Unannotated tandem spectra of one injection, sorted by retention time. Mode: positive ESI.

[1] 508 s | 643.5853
| m/z | relative abundance |
| --- | --- |
| 121.015 | 37 |
| 126.086 | 39 |
| 139.002 | 54 |
| 153.003 | 37 |
| 161.106 | 36 |
| 171.016 | 75 |
| 171.127 | 53 |
| 178.164 | 35 |
| 207.137 | 43 |
| 211.095 | 45 |
| 221.094 | 39 |
| 234.149 | 100 |
| 262.142 | 89 |
| 264.148 | 35 |
| 280.158 | 98 |
| 280.996 | 36 |
| 281.168 | 41 |
| 283.130 | 42 |
| 378.311 | 43 |
| 391.305 | 36 |
| 391.319 | 48 |
| 422.183 | 57 |
| 452.299 | 55 |
| 470.301 | 35 |
| 474.278 | 45 |
| 476.209 | 47 |
| 498.427 | 58 |
| 517.478 | 63 |
| 532.299 | 52 |
| 534.303 | 50 |
| 564.435 | 54 |
| 582.454 | 36 |
| 586.411 | 50 |
| 640.546 | 42 |
| 641.484 | 59 |
| 643.585 | 94 |

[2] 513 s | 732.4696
| m/z | relative abundance |
| --- | --- |
| 101.074 | 16 |
| 166.116 | 13 |
| 173.115 | 12 |
| 179.102 | 11 |
| 184.075 | 11 |
| 202.155 | 11 |
| 206.110 | 12 |
| 219.135 | 12 |
| 233.187 | 11 |
| 259.151 | 19 |
| 260.162 | 15 |
| 261.138 | 11 |
| 286.156 | 16 |
| 288.147 | 13 |
| 289.263 | 14 |
| 304.163 | 13 |
| 306.168 | 12 |
| 440.276 | 15 |
| 441.307 | 11 |
| 448.199 | 11 |
| 475.317 | 12 |
| 509.399 | 15 |
| 552.404 | 12 |
| 560.334 | 17 |
| 561.343 | 13 |
| 562.409 | 13 |
| 588.543 | 14 |
| 610.433 | 11 |
| 672.443 | 12 |
| 673.429 | 12 |
| 686.438 | 11 |
| 687.462 | 12 |
| 728.997 | 11 |
| 730.447 | 24 |
| 730.465 | 32 |
| 732.462 | 100 |

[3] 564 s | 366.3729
| m/z | relative abundance |
| --- | --- |
| 89.060 | 81 |
| 135.105 | 48 |
| 156.147 | 56 |
| 165.977 | 65 |
| 167.145 | 59 |
| 179.182 | 56 |
| 199.961 | 100 |
| 215.947 | 9 |
| 223.209 | 70 |
| 251.159 | 56 |
| 260.095 | 67 |
| 284.305 | 41 |
| 303.023 | 9 |
| 344.171 | 33 |
| 347.273 | 76 |
| 364.368 | 61 |

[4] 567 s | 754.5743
| m/z | relative abundance |
| --- | --- |
| 85.098 | 34 |
| 94.061 | 23 |
| 113.136 | 29 |
| 127.144 | 32 |
| 167.140 | 30 |
| 168.075 | 25 |
| 171.076 | 31 |
| 177.117 | 24 |
| 181.053 | 41 |
| 253.104 | 24 |
| 275.243 | 32 |
| 315.054 | 24 |
| 358.223 | 23 |
| 359.310 | 23 |
| 361.278 | 33 |
| 439.187 | 37 |
| 439.233 | 35 |
| 490.399 | 24 |
| 495.320 | 39 |
| 496.266 | 61 |
| 534.348 | 30 |
| 552.371 | 30 |
| 608.421 | 27 |
| 613.554 | 64 |
| 614.567 | 30 |
| 614.578 | 67 |
| 663.453 | 36 |
| 671.359 | 27 |
| 709.448 | 30 |
| 710.382 | 27 |
| 711.372 | 100 |
| 712.382 | 32 |
| 713.379 | 25 |
| 751.310 | 30 |
| 751.991 | 34 |
| 754.579 | 46 |

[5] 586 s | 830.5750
| m/z | relative abundance |
| --- | --- |
| 165.117 | 58 |
| 166.101 | 37 |
| 166.134 | 16 |
| 171.117 | 15 |
| 189.163 | 18 |
| 226.149 | 14 |
| 231.097 | 17 |
| 259.099 | 17 |
| 259.240 | 14 |
| 262.303 | 14 |
| 268.125 | 16 |
| 270.141 | 19 |
| 276.274 | 17 |
| 295.119 | 17 |
| 295.303 | 18 |
| 333.137 | 16 |
| 334.165 | 25 |
| 363.166 | 16 |
| 456.362 | 19 |
| 488.296 | 16 |
| 608.171 | 15 |
| 646.630 | 17 |
| 647.625 | 20 |
| 659.441 | 15 |
| 686.503 | 22 |
| 710.528 | 27 |
| 721.500 | 16 |
| 744.540 | 15 |
| 756.494 | 18 |
| 770.541 | 17 |
| 772.559 | 17 |
| 809.656 | 15 |
| 825.939 | 14 |
| 827.941 | 16 |
| 828.569 | 17 |
| 830.586 | 100 |

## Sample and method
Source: Porites lobata
Instrument: maXis
Study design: Untargeted positive-mode LC-MS profiling of a marine tide pool community in Hawaii, sampling corals and surrounding sea water. Samples from Montipora capitata, Montipora flabellata and Porites lobata are compared with day and night water blanks.
Method: positive mode LC-MS, maXis
Dataset: Waiopae Positive LCMS profile
